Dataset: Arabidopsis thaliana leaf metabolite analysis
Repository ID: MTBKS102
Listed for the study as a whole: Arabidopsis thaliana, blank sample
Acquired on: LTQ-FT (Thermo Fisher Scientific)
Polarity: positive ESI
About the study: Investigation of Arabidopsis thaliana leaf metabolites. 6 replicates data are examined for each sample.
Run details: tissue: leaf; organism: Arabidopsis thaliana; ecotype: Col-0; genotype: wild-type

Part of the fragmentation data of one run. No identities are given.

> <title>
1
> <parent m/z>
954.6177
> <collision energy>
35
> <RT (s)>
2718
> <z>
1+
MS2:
    335.3354 [6]
    337.2775 [3]
    521.5139 [4]
    539.4240 [2]
    595.3873 [13]
    613.4416 [100]
    757.4137 [5]

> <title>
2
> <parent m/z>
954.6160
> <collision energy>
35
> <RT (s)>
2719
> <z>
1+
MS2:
    335.2684 [7]
    337.3189 [2]
    503.4617 [2]
    521.5475 [3]
    595.3860 [13]
    613.4494 [100]
    757.2911 [6]

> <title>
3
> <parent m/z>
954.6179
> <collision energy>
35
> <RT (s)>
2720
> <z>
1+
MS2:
    335.2659 [5]
    503.3934 [2]
    521.4740 [3]
    595.5452 [14]
    613.4393 [100]
    757.4211 [6]

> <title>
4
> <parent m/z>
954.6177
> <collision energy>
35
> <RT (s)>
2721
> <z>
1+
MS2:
    335.3979 [5]
    337.2061 [2]
    503.4355 [2]
    521.3733 [3]
    595.4361 [15]
    613.4090 [100]
    757.4381 [5]

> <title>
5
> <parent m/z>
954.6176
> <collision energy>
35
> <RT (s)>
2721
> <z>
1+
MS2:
    335.2741 [5]
    337.3239 [2]
    521.4950 [2]
    595.4213 [14]
    613.4216 [100]
    757.2765 [5]

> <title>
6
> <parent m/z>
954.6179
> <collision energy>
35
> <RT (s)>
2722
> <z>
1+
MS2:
    335.3322 [5]
    503.4551 [2]
    521.4725 [3]
    595.5601 [14]
    613.4004 [100]
    757.3364 [6]

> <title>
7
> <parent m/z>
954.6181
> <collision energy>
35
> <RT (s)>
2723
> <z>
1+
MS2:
    335.3019 [5]
    337.2906 [3]
    489.4174 [2]
    521.5308 [3]
    595.4318 [15]
    613.3832 [100]
    739.1952 [2]
    757.4232 [5]

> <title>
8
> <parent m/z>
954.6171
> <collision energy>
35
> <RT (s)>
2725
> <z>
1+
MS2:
    335.2678 [5]
    337.2784 [3]
    503.5291 [2]
    521.5210 [2]
    595.4338 [15]
    613.4186 [100]
    757.4045 [5]

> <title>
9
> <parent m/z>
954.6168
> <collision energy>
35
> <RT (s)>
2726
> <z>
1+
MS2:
    333.3308 [2]
    335.3432 [5]
    337.2990 [2]
    503.4554 [3]
    521.3044 [3]
    539.5366 [2]
    595.4253 [15]
    613.4025 [100]
    757.5034 [5]

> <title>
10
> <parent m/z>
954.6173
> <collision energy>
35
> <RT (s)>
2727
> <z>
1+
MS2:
    335.3678 [5]
    503.5265 [2]
    521.4983 [3]
    595.4576 [15]
    613.4058 [100]
    757.4724 [6]

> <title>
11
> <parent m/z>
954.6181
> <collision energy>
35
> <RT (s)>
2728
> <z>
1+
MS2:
    335.3473 [6]
    503.4120 [2]
    521.3661 [3]
    539.3876 [2]
    595.4375 [16]
    613.4691 [100]
    757.3361 [5]

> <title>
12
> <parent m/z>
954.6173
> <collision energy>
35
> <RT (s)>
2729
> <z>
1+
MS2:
    335.2548 [5]
    337.3839 [2]
    503.4434 [2]
    521.4565 [2]
    595.4369 [14]
    613.3969 [100]
    757.3637 [7]

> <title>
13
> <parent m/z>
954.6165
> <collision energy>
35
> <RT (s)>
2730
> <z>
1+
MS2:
    335.2209 [4]
    337.3322 [3]
    503.4467 [2]
    521.4338 [2]
    539.4918 [2]
    595.4308 [14]
    613.4254 [100]
    757.3348 [6]

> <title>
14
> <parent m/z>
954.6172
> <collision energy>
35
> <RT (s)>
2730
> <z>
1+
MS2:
    333.2736 [2]
    335.3421 [5]
    503.5374 [2]
    521.3752 [3]
    595.5219 [14]
    613.4388 [100]
    757.3097 [7]

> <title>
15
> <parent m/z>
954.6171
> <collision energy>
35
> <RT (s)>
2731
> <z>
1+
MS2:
    333.3558 [2]
    335.2314 [5]
    337.2473 [3]
    503.4593 [3]
    521.3929 [2]
    595.5428 [15]
    613.4034 [100]
    757.3479 [7]

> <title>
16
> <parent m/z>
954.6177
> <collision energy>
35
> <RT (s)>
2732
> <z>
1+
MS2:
    335.3762 [4]
    337.2849 [2]
    521.4476 [2]
    595.4958 [13]
    613.4194 [100]
    757.4353 [6]

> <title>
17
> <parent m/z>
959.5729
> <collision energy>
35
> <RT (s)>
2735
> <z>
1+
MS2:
    519.3564 [9]
    520.3585 [3]
    681.3546 [100]
    682.3345 [31]
    797.4950 [5]
    798.5653 [3]

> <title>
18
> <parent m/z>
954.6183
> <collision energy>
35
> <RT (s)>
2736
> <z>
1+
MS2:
    333.2897 [2]
    335.3306 [4]
    337.3296 [2]
    503.4488 [2]
    521.5077 [3]
    539.4271 [2]
    595.5273 [14]
    613.4298 [100]
    757.2665 [5]

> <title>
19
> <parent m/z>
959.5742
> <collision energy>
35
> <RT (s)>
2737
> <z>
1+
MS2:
    405.2618 [2]
    519.2490 [8]
    520.2305 [2]
    681.3518 [100]
    682.3153 [33]
    797.4536 [6]
    798.5209 [3]

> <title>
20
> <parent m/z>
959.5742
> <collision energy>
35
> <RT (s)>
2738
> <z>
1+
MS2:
    519.3344 [7]
    520.3769 [2]
    681.3179 [100]
    682.3199 [30]
    797.5598 [6]
    798.6016 [3]

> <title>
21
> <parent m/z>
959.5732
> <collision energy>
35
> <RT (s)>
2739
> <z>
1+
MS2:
    519.2880 [9]
    520.3021 [3]
    681.3169 [100]
    682.3344 [28]
    797.5404 [5]

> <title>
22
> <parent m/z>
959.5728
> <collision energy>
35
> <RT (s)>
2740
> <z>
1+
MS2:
    519.2700 [8]
    520.2478 [2]
    681.3547 [100]
    682.3806 [30]
    797.4565 [6]

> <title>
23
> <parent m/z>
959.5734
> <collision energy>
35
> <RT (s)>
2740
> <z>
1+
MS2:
    405.2702 [2]
    519.3294 [7]
    520.3279 [2]
    681.3489 [100]
    682.3503 [28]
    797.4612 [5]
    798.4642 [2]

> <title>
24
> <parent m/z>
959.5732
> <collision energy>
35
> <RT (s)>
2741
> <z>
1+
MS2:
    519.2952 [9]
    520.4100 [2]
    681.3320 [100]
    682.3423 [31]
    797.4598 [5]
    798.5511 [2]

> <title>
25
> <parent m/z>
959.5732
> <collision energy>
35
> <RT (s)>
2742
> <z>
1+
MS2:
    405.2524 [3]
    519.3396 [9]
    520.4062 [2]
    681.3322 [100]
    682.3314 [30]
    797.5461 [6]
    798.6167 [3]

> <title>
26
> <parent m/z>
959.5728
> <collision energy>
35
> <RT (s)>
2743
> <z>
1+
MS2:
    519.2850 [10]
    520.2584 [2]
    681.3798 [100]
    682.3776 [32]
    797.5096 [6]
    798.6342 [3]

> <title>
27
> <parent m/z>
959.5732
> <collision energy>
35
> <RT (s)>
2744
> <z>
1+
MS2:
    519.3348 [8]
    520.3944 [2]
    681.3220 [100]
    682.3222 [29]
    797.4293 [5]
    798.4768 [3]

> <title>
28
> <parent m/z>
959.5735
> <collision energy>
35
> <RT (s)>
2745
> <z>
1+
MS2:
    519.3565 [8]
    681.3141 [100]
    682.2896 [29]
    797.5004 [5]
    798.5140 [2]

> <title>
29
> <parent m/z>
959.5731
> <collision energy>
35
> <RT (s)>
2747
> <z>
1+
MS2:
    519.3206 [8]
    681.3096 [100]
    682.3352 [32]
    797.5243 [6]
    798.5609 [2]

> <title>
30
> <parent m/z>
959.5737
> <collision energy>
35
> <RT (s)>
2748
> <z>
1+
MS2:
    519.3324 [8]
    681.3063 [100]
    682.3171 [29]
    797.4696 [6]
    798.4840 [3]

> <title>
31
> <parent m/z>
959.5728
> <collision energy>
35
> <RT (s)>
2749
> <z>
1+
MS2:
    519.2371 [7]
    520.3805 [2]
    681.3557 [100]
    682.3523 [29]
    797.4849 [6]
    798.5507 [2]

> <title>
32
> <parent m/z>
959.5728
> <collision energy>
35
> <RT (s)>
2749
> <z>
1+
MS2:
    519.3294 [8]
    520.4004 [3]
    681.3021 [100]
    682.2981 [31]
    797.4630 [4]
    798.5721 [3]

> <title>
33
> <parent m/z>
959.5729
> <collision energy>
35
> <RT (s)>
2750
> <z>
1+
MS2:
    519.3324 [9]
    520.3978 [3]
    681.3242 [100]
    682.3047 [29]
    797.4280 [5]
    798.4976 [2]

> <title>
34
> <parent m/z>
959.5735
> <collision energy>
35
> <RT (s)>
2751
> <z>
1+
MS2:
    519.3079 [9]
    520.2804 [2]
    681.2930 [100]
    682.3180 [31]
    797.5378 [6]
    798.5770 [3]

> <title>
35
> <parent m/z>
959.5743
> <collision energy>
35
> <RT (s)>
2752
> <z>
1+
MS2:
    405.2153 [2]
    519.2786 [8]
    681.3503 [100]
    682.3480 [32]
    797.4590 [5]
    798.5610 [3]

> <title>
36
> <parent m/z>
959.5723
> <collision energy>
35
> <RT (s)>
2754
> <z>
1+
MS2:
    405.1935 [2]
    519.3075 [7]
    681.3307 [100]
    682.3490 [29]
    797.5493 [6]
    798.5529 [2]

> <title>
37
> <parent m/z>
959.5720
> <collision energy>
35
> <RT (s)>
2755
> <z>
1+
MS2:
    405.1866 [3]
    519.2854 [8]
    520.2995 [2]
    681.3115 [100]
    682.3379 [32]
    797.4978 [6]
    798.5663 [3]

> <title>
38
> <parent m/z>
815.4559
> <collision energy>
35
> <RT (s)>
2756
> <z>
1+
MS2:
    453.3839 [3]
    505.2492 [100]
    506.3650 [23]
    551.2951 [38]
    552.2666 [11]
    653.2676 [3]
    703.4180 [4]
    717.3261 [7]

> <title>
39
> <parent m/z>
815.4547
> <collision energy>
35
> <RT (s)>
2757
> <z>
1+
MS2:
    439.2689 [3]
    453.3057 [4]
    505.2874 [100]
    506.2554 [21]
    523.2531 [2]
    551.2692 [36]
    552.3659 [9]
    653.3096 [3]
    703.3580 [5]
    704.3942 [2]
    717.2908 [6]

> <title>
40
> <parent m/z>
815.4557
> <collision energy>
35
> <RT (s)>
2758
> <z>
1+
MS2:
    333.2552 [2]
    453.2503 [3]
    505.2672 [100]
    506.2564 [23]
    533.3059 [2]
    551.2580 [40]
    552.3029 [11]
    653.4529 [3]
    703.3160 [4]
    717.2821 [6]
    718.2520 [2]

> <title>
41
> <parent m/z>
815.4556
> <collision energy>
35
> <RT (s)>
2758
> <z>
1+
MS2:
    439.1802 [2]
    505.2336 [100]
    506.2675 [22]
    523.3450 [2]
    533.4214 [2]
    551.3030 [39]
    552.2572 [9]
    653.4084 [2]
    703.3007 [3]
    704.4279 [2]
    717.4146 [7]

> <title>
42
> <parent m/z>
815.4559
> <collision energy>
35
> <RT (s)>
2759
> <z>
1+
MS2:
    333.2453 [2]
    453.2242 [4]
    505.2343 [100]
    506.3257 [22]
    523.3502 [6]
    533.2725 [4]
    551.2537 [43]
    552.2445 [10]
    703.3762 [4]
    704.3566 [2]
    717.3665 [7]

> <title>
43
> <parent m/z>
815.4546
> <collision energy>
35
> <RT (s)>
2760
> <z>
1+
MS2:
    333.2927 [2]
    453.3358 [2]
    505.2863 [100]
    506.3909 [23]
    523.2603 [12]
    524.3136 [3]
    533.2622 [7]
    551.2339 [41]
    552.3745 [9]
    653.3206 [3]
    703.4571 [3]
    717.3472 [8]

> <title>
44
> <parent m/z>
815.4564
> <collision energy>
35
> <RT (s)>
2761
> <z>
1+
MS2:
    453.3021 [4]
    505.2664 [100]
    506.3840 [20]
    523.1996 [14]
    524.2926 [4]
    533.3561 [9]
    534.3707 [2]
    551.2614 [40]
    552.2505 [9]
    653.4185 [3]
    703.4205 [4]
    717.3159 [6]
    718.4150 [2]

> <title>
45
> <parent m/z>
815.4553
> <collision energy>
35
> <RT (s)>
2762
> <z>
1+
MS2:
    453.2416 [4]
    505.2334 [100]
    506.3069 [22]
    523.2612 [29]
    524.2650 [7]
    533.2848 [18]
    534.2867 [4]
    551.2631 [39]
    552.2653 [12]
    653.4008 [3]
    703.4138 [4]
    717.4509 [6]

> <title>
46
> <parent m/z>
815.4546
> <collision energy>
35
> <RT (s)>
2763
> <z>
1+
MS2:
    333.2081 [2]
    453.1312 [2]
    505.2044 [100]
    506.2113 [21]
    523.2063 [51]
    524.2441 [10]
    533.2239 [29]
    534.2816 [9]
    551.2691 [36]
    552.3145 [8]
    653.3846 [4]
    703.3748 [4]
    717.4724 [5]
    718.4860 [2]

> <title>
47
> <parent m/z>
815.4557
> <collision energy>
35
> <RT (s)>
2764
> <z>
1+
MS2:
    361.2817 [2]
    440.1243 [2]
    453.2023 [3]
    505.2417 [88]
    506.2603 [22]
    523.3270 [100]
    524.2651 [21]
    533.2804 [58]
    534.3693 [14]
    551.2998 [34]
    552.2717 [7]
    653.3562 [5]
    654.3834 [2]
    703.4380 [5]
    717.4084 [6]
    718.5274 [3]

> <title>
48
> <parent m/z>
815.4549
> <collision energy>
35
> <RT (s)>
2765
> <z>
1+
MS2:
    453.1335 [3]
    505.2179 [65]
    506.2042 [13]
    523.2386 [100]
    524.2722 [26]
    533.2443 [60]
    534.3774 [12]
    551.2736 [23]
    552.4026 [5]
    653.4064 [5]
    703.3984 [2]
    717.4073 [3]

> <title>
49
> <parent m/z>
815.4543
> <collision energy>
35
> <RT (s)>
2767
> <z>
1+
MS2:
    505.1904 [29]
    506.1830 [8]
    523.2776 [100]
    524.2834 [23]
    533.2491 [67]
    534.2769 [20]
    551.2708 [13]
    552.2853 [5]
    653.4722 [3]
    717.3666 [3]

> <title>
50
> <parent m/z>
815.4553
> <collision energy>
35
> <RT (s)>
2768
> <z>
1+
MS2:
    505.2752 [25]
    506.2718 [8]
    523.1869 [100]
    524.1947 [20]
    533.2607 [64]
    534.2915 [14]
    551.2757 [9]
    552.3890 [2]
    653.3115 [4]
    717.3846 [3]

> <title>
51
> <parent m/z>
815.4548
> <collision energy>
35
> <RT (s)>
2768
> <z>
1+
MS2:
    505.2627 [30]
    506.3458 [6]
    523.2684 [100]
    524.3208 [17]
    533.2809 [60]
    534.3792 [11]
    551.2230 [10]
    552.3417 [4]
    653.3572 [3]
    717.4006 [4]

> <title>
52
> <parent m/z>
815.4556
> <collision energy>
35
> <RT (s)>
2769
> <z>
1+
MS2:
    439.7342 [2]
    505.2449 [36]
    506.2241 [7]
    523.2809 [100]
    524.3323 [22]
    533.2729 [58]
    534.3732 [16]
    551.2257 [12]
    552.3027 [2]
    653.3649 [4]
    717.3536 [4]

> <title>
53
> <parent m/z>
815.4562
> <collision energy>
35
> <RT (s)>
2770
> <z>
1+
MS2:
    439.2478 [2]
    453.3278 [2]
    505.2715 [44]
    506.3738 [9]
    523.2418 [100]
    524.3142 [24]
    533.2582 [56]
    534.3143 [14]
    551.2905 [18]
    552.3534 [4]
    653.3562 [4]
    717.3615 [6]
    718.3903 [2]

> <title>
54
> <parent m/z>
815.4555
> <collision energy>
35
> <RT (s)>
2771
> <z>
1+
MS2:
    453.2863 [4]
    505.2657 [63]
    506.3553 [13]
    523.2582 [100]
    524.2639 [23]
    533.2776 [62]
    534.2511 [13]
    537.3428 [2]
    551.2551 [22]
    552.3392 [6]
    653.3643 [4]
    703.3480 [2]
    717.3762 [7]
    718.4688 [3]

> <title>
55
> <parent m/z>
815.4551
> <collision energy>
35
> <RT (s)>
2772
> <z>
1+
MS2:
    303.1850 [2]
    361.2145 [2]
    439.7452 [4]
    505.2312 [87]
    506.3171 [14]
    517.3555 [3]
    523.2687 [100]
    524.3253 [22]
    533.1954 [55]
    534.2612 [16]
    537.1780 [2]
    551.2611 [31]
    552.2704 [9]
    653.4787 [5]
    654.3742 [2]
    703.3791 [3]
    717.3429 [11]
    718.5066 [6]

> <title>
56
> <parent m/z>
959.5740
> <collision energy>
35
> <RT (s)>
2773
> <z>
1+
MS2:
    519.2960 [8]
    681.3541 [100]
    682.3335 [32]
    797.4742 [5]

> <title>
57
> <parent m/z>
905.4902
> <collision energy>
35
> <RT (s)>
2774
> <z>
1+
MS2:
    497.2719 [12]
    505.2117 [55]
    506.2288 [14]
    537.3207 [4]
    553.3900 [4]
    565.2693 [100]
    566.2643 [24]
    581.2968 [78]
    582.2643 [22]
    641.2642 [14]
    642.4519 [4]
    743.2838 [5]
    821.3943 [8]
    822.3806 [5]
    845.4421 [32]
    846.4641 [15]
    847.5861 [3]
    873.4482 [6]

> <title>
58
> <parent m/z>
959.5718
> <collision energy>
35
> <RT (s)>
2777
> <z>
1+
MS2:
    405.1788 [2]
    519.3043 [9]
    681.3383 [100]
    682.3433 [32]
    797.4985 [6]
    798.5276 [3]

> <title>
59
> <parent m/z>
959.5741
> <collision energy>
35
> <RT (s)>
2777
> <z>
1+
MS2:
    519.3108 [7]
    520.4102 [3]
    681.3094 [100]
    682.3367 [28]
    797.4901 [5]
    798.4720 [2]

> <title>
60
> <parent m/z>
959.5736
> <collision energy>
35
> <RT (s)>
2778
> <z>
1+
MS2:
    519.3207 [8]
    681.3070 [100]
    682.2738 [32]
    797.5406 [7]
    798.5751 [2]
